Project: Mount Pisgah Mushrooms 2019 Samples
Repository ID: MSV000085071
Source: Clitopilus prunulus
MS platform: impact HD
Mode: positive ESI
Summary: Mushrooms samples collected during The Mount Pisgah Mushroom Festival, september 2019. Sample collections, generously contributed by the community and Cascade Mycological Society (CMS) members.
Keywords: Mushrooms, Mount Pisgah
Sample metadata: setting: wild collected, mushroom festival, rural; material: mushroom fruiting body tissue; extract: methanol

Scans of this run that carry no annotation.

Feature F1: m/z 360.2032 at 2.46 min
86.066 100
183.093 67
229.102 59
215.121 40
243.118 37
156.055 34
197.110 31
201.105 30
118.060 29
102.027 28

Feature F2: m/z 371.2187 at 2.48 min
129.077 100
116.044 51
72.048 28
110.044 27
157.075 27
86.066 23
84.051 19
120.054 14
159.070 12
128.045 12

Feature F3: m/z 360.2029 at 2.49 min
86.066 100
197.109 93
201.105 89
156.054 86
243.118 76
110.044 62
120.055 59
132.077 55
129.077 51
172.054 51

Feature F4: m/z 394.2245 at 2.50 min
136.051 100
120.055 80
86.066 77
185.144 50
116.044 35
183.093 32
166.064 23
72.049 23
182.108 20
110.044 19

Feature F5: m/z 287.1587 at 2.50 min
174.066 100
181.113 66
153.116 57
182.098 46
128.057 33
227.122 31
86.066 30
287.159 29
86.030 27
129.077 24

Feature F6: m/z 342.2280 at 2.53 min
86.066 100
116.044 58
199.162 46
129.077 19
110.044 14
70.033 12
126.029 10
120.055 9
229.137 9
340.202 7

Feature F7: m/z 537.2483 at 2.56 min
233.076 100
129.077 43
216.048 37
162.033 33
332.150 32
110.044 30
136.051 26
86.066 23
235.102 19
174.034 18

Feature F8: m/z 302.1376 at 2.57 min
159.069 100
132.056 37
170.039 19
130.040 13
144.057 10
160.072 10
142.041 9
114.028 8
116.044 7
285.110 4

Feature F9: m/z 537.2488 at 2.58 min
233.076 100
129.077 92
136.051 62
86.066 61
110.044 58
116.044 35
332.151 35
201.105 32
535.322 32
216.048 32

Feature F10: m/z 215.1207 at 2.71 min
154.100 100
109.074 28
137.072 23
91.025 15
95.056 15
93.041 13
136.088 13
119.059 11
67.022 10
172.112 9

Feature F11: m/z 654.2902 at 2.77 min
233.076 100
245.113 59
136.051 58
332.150 41
159.069 35
146.036 33
86.066 27
110.044 25
203.061 22
216.048 19

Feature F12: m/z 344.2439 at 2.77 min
86.066 100
185.145 69
72.049 20
231.154 19
183.129 15
213.142 9
70.033 7
87.070 7
132.077 6
186.147 5

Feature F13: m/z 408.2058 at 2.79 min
86.067 100
166.065 80
120.054 68
215.121 62
277.106 59
231.096 48
102.027 19
156.054 18
243.118 15
110.044 13

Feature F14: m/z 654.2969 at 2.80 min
233.076 100
332.150 54
203.048 52
142.026 33
160.039 29
186.104 22
159.069 20
136.052 18
207.096 18
214.101 18

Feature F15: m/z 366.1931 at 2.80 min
173.107 100
86.066 34
120.055 18
128.082 14
166.064 8
174.111 8
224.147 5
129.078 4
347.187 4
201.106 3

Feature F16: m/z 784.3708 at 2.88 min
233.077 100
332.152 69
207.095 33
136.052 20
214.102 14
216.049 13
333.155 12
186.105 12
234.081 11
228.120 8

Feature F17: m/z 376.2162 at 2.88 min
120.055 100
86.067 89
217.118 76
183.130 53
185.146 52
70.033 52
146.095 28
263.127 26
172.095 23
197.111 22

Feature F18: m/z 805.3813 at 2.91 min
233.076 100
332.152 79
214.102 33
207.096 32
186.105 23
805.389 23
261.109 19
289.139 18
136.052 18
333.155 16

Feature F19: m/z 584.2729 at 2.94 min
233.077 100
216.049 50
332.151 38
116.044 22
136.052 19
207.095 17
159.070 16
234.080 15
86.066 13
215.122 12

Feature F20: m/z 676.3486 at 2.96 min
233.076 100
407.166 96
573.319 65
676.350 64
247.109 53
159.070 49
86.067 42
332.151 39
488.227 39
274.095 36

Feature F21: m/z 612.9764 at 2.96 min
233.077 100
332.152 44
159.070 34
184.114 21
175.088 20
216.049 20
86.067 19
136.052 18
207.095 18
72.049 16

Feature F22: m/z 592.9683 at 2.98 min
233.077 100
332.152 39
159.070 35
136.052 19
216.049 18
175.087 18
86.067 18
234.081 14
72.049 14
207.096 13

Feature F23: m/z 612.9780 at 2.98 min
233.077 100
332.152 42
159.070 28
216.049 21
136.052 19
86.067 18
175.088 17
207.096 14
186.105 14
130.041 14

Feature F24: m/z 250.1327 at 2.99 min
248.151 100
167.087 48
161.078 40
159.062 30
139.089 26
110.045 13
210.109 12
132.056 11
131.063 11
202.141 10

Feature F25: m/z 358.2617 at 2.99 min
86.067 100
199.162 59
287.163 27
269.153 19
201.076 10
245.171 10
143.004 8
200.166 5
227.160 5
168.038 5

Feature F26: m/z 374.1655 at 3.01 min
220.153 100
202.141 69
159.070 23
170.040 22
176.124 18
300.125 17
124.975 14
221.157 14
120.055 11
203.145 11

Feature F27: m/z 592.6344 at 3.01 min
233.077 100
332.151 42
159.070 37
175.088 21
216.049 21
136.052 19
86.066 17
139.088 17
72.049 14
234.080 13

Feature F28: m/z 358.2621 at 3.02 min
86.067 100
199.162 38
110.045 19
120.055 14
287.163 12
201.075 11
129.077 11
168.154 10
84.051 9
72.049 9

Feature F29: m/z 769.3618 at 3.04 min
233.076 100
332.151 66
214.101 33
186.104 27
207.095 26
159.069 25
175.087 25
228.118 20
86.067 18
769.366 17

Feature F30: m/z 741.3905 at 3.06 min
741.391 100
582.308 13
582.809 9
159.070 8
436.207 7
233.076 5
474.248 5
732.880 5
162.033 4
684.847 4

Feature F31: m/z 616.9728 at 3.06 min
233.076 100
159.070 46
332.151 37
86.067 28
494.591 26
136.051 24
216.049 21
494.924 19
130.040 17
175.087 17

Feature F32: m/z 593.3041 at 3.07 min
233.076 100
159.069 50
332.151 40
86.066 25
136.052 25
216.048 21
175.087 20
130.040 19
234.079 17
207.095 17

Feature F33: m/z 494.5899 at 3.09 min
159.070 100
86.066 84
120.054 82
143.095 64
130.040 63
308.143 61
110.044 59
132.077 59
136.052 51
162.034 49

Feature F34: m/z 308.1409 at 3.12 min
123.091 100
306.214 77
81.039 60
141.103 34
275.198 24
305.211 16
191.098 11
120.055 11
67.022 8
124.094 7

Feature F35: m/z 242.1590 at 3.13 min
182.134 100
242.159 31
183.137 11
154.137 4

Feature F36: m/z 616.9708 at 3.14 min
233.076 100
332.150 47
159.069 28
86.066 19
175.087 19
216.048 17
207.096 15
136.051 15
234.079 13
186.104 12

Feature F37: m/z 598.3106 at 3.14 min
233.076 100
332.151 40
159.070 37
86.067 28
216.048 21
136.051 21
175.087 19
557.371 19
234.079 18
596.297 17

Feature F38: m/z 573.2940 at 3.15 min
528.307 100
530.322 99
510.296 49
512.312 46
469.233 40
531.327 29
529.311 28
526.292 20
233.076 18
143.003 17

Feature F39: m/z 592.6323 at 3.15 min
233.076 100
332.151 39
159.069 34
86.066 32
136.051 25
216.048 20
175.087 20
590.319 18
207.095 17
202.086 15

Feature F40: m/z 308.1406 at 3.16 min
123.091 100
81.039 55
141.103 35
275.199 12
265.214 11
124.095 9
306.213 7
67.021 7
137.083 6
291.194 6

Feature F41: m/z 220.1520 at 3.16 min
176.123 100
220.152 84
162.069 79
118.039 55
119.046 28
163.076 20
177.125 11
120.054 8
132.056 6
164.083 4

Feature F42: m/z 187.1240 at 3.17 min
100.084 100
169.112 29
187.125 29
126.065 20
83.055 13
143.094 12
98.067 8
91.024 7
154.100 7
127.098 6

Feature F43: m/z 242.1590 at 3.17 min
165.081 100
150.056 70
182.133 54
242.158 15
133.051 15
223.127 14
166.083 12
151.059 10
137.046 6
183.138 5

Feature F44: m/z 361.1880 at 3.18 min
187.124 100
202.088 65
184.076 57
86.066 53
120.055 22
166.065 22
144.056 20
169.112 19
132.076 18
188.125 16

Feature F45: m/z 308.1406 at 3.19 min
265.213 100
291.194 68
120.054 52
275.198 49
123.091 48
137.083 45
81.039 42
146.037 34
161.085 29
266.217 23

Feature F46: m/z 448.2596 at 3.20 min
120.055 100
86.066 75
336.170 55
126.029 49
143.095 47
156.054 31
159.070 29
110.045 26
290.163 24
279.158 21

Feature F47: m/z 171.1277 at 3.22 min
72.012 100
171.128 18
83.055 17
89.041 10
128.037 8
91.024 7
156.070 7
115.028 7
107.056 5
77.004 5

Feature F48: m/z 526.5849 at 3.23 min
233.076 100
482.354 58
159.069 49
118.060 47
524.305 45
423.280 39
86.067 38
332.151 36
480.341 32
216.049 31

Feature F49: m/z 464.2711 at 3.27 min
464.271 100
418.264 60
110.044 41
156.054 27
419.267 17
420.278 13
150.035 9
133.007 8
104.025 5
95.031 4

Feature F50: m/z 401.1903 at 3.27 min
324.084 100
118.060 100
342.096 85
242.044 79
143.004 71
201.074 61
398.283 58
202.082 58
399.287 38
328.079 37

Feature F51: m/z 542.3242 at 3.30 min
498.333 100
185.078 86
499.336 32
127.007 26
186.084 21
421.246 11
500.334 9
145.020 6
321.153 4
187.077 4

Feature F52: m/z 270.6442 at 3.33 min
127.007 100
186.086 62
143.004 36
230.079 36
202.082 33
184.070 21
169.046 15
109.074 14
118.060 12
81.039 8

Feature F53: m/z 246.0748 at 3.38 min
169.045 100
143.004 48
184.070 41
115.005 24
118.060 20
113.998 20
138.001 17
202.082 14
128.987 13
102.063 8

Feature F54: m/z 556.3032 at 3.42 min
512.312 100
453.237 88
514.326 66
494.301 62
143.003 40
435.226 37
496.315 35
479.277 33
201.074 33
513.315 31

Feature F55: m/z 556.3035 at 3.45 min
512.312 100
453.237 96
494.301 57
514.327 44
143.004 36
513.315 31
435.226 29
454.241 28
479.278 25
496.315 23

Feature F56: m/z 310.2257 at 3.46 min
292.214 100
310.226 48
293.218 16
264.218 13
192.119 9
80.018 5
194.135 5
274.204 5
210.131 4
264.182 4

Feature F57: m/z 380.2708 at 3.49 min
380.271 100
362.260 36
360.244 22
182.134 15
201.141 13
363.263 8
206.172 6
190.139 6
183.131 5
361.248 5

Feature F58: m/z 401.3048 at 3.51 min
201.141 100
183.129 24
114.101 16
202.144 11
118.060 8
157.111 6
143.003 6
201.074 5
202.082 4
291.183 4

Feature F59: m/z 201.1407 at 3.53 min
114.101 100
140.083 29
201.141 26
183.129 18
81.039 10
157.111 10
97.073 8
140.119 8
115.104 7
112.085 5

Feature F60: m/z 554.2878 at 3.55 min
510.297 100
492.286 56
433.210 36
511.300 32
200.067 21
292.191 21
512.308 21
493.289 19
415.199 18
291.183 17

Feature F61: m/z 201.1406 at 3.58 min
114.101 100
201.141 33
140.083 29
183.129 24
81.039 22
157.112 10
140.119 9
97.072 9
115.104 7
112.086 5

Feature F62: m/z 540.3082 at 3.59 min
496.317 100
478.306 57
437.242 55
419.230 52
143.004 34
497.320 31
463.282 24
479.309 18
438.244 17
202.082 16

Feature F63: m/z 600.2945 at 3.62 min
293.199 100
209.100 42
179.028 38
286.175 34
308.079 26
598.415 21
162.000 19
294.202 19
163.090 17
233.042 15

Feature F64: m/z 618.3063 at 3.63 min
293.199 100
209.099 29
294.202 21
299.131 19
453.237 14
179.028 14
308.079 14
275.187 12
163.090 12
177.012 11

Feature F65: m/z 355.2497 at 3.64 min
294.231 100
177.107 51
140.119 34
276.219 30
194.135 28
198.167 27
212.147 20
295.234 19
152.121 8
277.220 7

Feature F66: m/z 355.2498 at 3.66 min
294.231 100
198.167 72
140.119 49
276.219 35
177.107 30
194.135 20
295.234 17
304.180 14
212.147 14
152.121 9

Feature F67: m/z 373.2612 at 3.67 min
294.230 100
140.119 49
276.219 33
295.234 18
177.107 18
194.135 11
183.129 11
212.147 8
277.207 7
224.147 5

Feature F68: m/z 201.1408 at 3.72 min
114.101 100
201.141 43
140.083 25
183.128 22
157.111 11
115.104 9
140.120 9
112.086 7
91.025 6
105.043 6

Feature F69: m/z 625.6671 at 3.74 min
233.076 100
332.150 46
623.032 38
622.030 33
159.070 29
175.087 20
136.051 20
216.048 18
86.066 18
130.040 15

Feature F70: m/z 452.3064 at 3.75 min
452.307 100
284.136 90
110.044 48
156.054 43
406.300 32
450.292 14
438.243 12
220.116 10
404.283 10
407.300 10

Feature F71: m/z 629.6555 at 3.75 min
233.076 100
293.199 47
159.070 44
534.340 43
332.150 38
627.365 38
261.109 28
216.048 28
180.117 27
86.066 26

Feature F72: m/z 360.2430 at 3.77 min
360.244 100
191.098 17
173.086 13
222.095 6
192.101 3
304.177 3
174.088 2
70.033 2
109.074 2
175.080 2

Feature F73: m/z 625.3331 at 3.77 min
622.029 100
625.335 36
623.033 22
233.076 15
332.150 7
425.297 7
540.004 6
159.069 5
622.362 5
267.161 5

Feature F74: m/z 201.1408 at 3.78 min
114.101 100
201.142 38
183.129 20
140.083 19
97.071 9
81.038 8
159.094 7
95.057 7
112.086 6
157.111 6

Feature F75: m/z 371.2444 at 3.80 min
154.100 100
293.198 26
290.198 23
292.214 21
139.088 20
100.084 18
291.184 16
353.231 15
95.056 14
155.096 14

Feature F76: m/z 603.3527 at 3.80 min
353.221 100
273.133 41
275.126 23
293.199 19
354.225 17
241.140 16
441.296 14
272.149 13
561.345 12
423.282 12

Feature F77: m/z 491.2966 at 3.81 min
208.078 100
162.069 74
488.370 74
489.371 39
190.052 17
293.197 9
144.057 9
275.125 9
479.278 9
189.070 8

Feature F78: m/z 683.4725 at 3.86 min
353.221 100
354.225 22
351.206 10

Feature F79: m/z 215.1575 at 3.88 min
114.101 100
140.083 88
183.129 58
140.119 30
71.017 25
81.039 16
112.085 15
141.116 11
97.073 11
155.120 10

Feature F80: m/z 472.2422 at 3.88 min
318.232 100
297.170 57
300.221 49
165.116 28
470.356 24
319.235 22
232.153 22
298.172 21
398.203 19
320.246 15

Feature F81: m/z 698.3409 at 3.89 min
351.210 100
284.123 98
367.198 46
468.255 43
353.223 42
110.045 39
365.186 35
521.735 34
513.226 29
352.211 25

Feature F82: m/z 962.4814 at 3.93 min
714.364 100
799.383 84
800.384 45
715.367 44
742.358 43
697.337 38
928.429 37
945.452 27
771.387 23
754.359 23

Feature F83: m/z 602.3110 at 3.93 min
179.028 100
277.203 68
162.000 51
455.252 31
370.233 31
155.066 30
157.064 25
295.214 22
473.264 22
233.042 18

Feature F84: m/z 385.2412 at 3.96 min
191.098 100
173.086 42
192.102 12
135.092 11
214.162 6
93.041 6
174.090 4
79.023 4
177.108 4

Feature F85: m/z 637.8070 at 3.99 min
309.192 100
353.220 45
441.295 44
423.281 31
86.067 21
310.198 18
383.235 17
635.399 17
225.110 17
351.204 16

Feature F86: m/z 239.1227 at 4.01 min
151.064 100
239.123 52
166.088 14
152.067 8
224.098 8
193.114 6
123.066 6
169.076 4
95.032 3

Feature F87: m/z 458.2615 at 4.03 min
304.252 100
286.240 42
384.222 26
305.255 24
458.262 14
287.244 9
385.226 6
260.223 6
124.974 4
366.211 3

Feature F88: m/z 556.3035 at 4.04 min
170.108 100
214.101 71
152.095 42
118.061 39
554.359 29
245.171 28
86.066 27
293.199 26
327.255 21
382.227 19

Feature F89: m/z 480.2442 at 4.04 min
286.240 100
304.252 35
305.255 24
221.001 21
287.244 19
311.186 9
480.244 7
306.258 4

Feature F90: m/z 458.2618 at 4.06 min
304.252 100
286.240 45
384.222 24
305.255 22
458.262 11
287.244 9
260.223 6
385.226 6
124.974 4

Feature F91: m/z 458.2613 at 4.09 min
304.252 100
286.240 38
384.222 25
305.255 22
458.262 13
287.243 8
385.226 6
260.223 5

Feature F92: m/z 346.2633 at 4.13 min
155.084 100
109.074 87
346.264 68
344.249 58
173.096 43
137.072 10
119.059 9
81.039 7
286.167 7
277.202 7

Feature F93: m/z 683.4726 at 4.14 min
353.221 100
351.207 34
354.224 21
352.210 7
333.206 7
315.195 3

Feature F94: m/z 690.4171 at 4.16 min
201.074 100
646.426 50
628.415 30
647.429 24
690.416 21
183.062 18
202.079 17
155.120 16
629.419 15
246.075 11

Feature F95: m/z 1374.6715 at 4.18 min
786.386 100
915.432 82
1044.475 47
711.352 46
787.390 40
916.434 40
1157.561 34
1045.478 29
1158.566 24
882.353 22

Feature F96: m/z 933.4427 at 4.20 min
683.357 100
711.353 78
786.386 67
247.108 52
684.360 46
701.368 46
316.133 40
585.306 39
712.356 36
787.389 34

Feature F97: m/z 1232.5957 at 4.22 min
756.375 100
671.357 77
885.421 57
699.354 41
757.379 38
1014.466 35
672.361 31
886.426 25
1127.552 23
786.388 22

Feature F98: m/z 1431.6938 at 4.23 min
786.386 100
915.433 97
1044.477 58
711.352 50
916.436 49
787.392 49
1157.561 42
1045.483 33
1158.564 27
1228.604 25

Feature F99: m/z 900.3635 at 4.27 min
779.323 100
780.325 55
797.334 38
247.108 37
146.037 24
807.317 22
798.336 20
244.082 16
781.328 14
552.212 14

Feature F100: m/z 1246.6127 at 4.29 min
786.387 100
915.431 73
711.354 55
787.389 45
916.434 36
1044.477 35
683.357 28
712.356 24
1157.564 19
1045.480 18

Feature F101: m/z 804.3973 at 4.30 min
437.176 100
247.108 55
683.357 47
316.133 33
438.179 28
146.036 23
684.359 21
350.140 20
456.244 20
711.352 20

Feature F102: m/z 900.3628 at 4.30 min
779.323 100
780.324 59
247.108 43
797.334 29
146.036 29
807.317 23
244.081 19
798.334 17
781.326 15
552.211 14

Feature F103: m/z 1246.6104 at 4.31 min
786.387 100
915.433 63
472.265 60
711.352 55
787.390 38
712.356 33
1044.479 31
916.437 29
779.320 25
671.356 23

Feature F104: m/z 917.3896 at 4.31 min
779.323 100
780.326 55
807.318 40
797.335 38
247.108 27
798.333 23
808.322 20
146.037 13
781.326 13
900.360 11

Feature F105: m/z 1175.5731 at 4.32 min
786.387 100
915.431 57
711.353 56
787.390 46
683.358 32
916.434 30
712.356 24
701.368 19
758.391 17
684.360 14

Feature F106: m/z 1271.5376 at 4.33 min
882.352 100
807.318 75
883.355 55
779.323 54
1011.397 49
797.334 41
808.320 37
780.326 29
1012.400 28
825.330 24

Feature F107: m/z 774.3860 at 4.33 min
303.194 100
671.357 27
407.165 23
247.108 17
607.257 15
304.132 14
304.198 13
335.249 12
607.761 10
672.359 10

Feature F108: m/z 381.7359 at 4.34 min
303.195 100
182.038 47
161.085 28
304.198 23
285.184 15
335.247 8
164.025 7
126.006 7
163.126 7
107.058 5

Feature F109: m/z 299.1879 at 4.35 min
145.078 100
299.188 42
146.081 11
197.113 8
169.080 8
284.164 7
131.061 6
147.093 5
171.096 4
121.075 3

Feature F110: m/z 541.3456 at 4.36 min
194.098 100
325.201 48
369.230 46
539.095 41
195.101 14
370.233 10
326.205 9
523.336 5
166.102 5
210.131 4

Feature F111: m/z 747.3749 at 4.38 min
380.152 100
381.156 25
293.116 15
362.141 14
357.172 12
146.037 11
456.244 10
245.113 9
184.113 8
747.375 8

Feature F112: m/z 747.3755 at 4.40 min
380.153 100
381.156 25
293.116 14
146.037 13
362.141 13
357.172 12
184.113 10
245.113 9
456.244 9
205.079 8

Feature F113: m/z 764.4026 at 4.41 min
380.153 100
381.156 24
362.141 16
747.375 14
293.117 14
357.172 11
456.244 11
146.037 10
245.113 9
184.114 8

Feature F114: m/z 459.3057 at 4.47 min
81.039 100
456.309 77
165.142 76
225.110 71
109.074 70
130.025 64
215.124 64
145.078 58
246.167 58
95.057 55

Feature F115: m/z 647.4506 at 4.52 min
335.209 100
336.212 19
337.224 13
333.193 11

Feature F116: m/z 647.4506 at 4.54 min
335.209 100
337.225 91
336.212 18
338.228 13
331.178 13
333.193 11
279.218 5
332.180 4
295.214 4

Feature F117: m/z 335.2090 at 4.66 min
335.209 100
217.116 21
315.195 9
297.183 6
294.231 4
218.119 4
205.115 4
333.203 3
195.080 3
229.058 2

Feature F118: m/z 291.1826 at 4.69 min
121.039 100
91.025 95
151.089 92
95.020 91
119.060 88
105.042 84
93.041 82
171.095 81
107.022 70
133.076 68
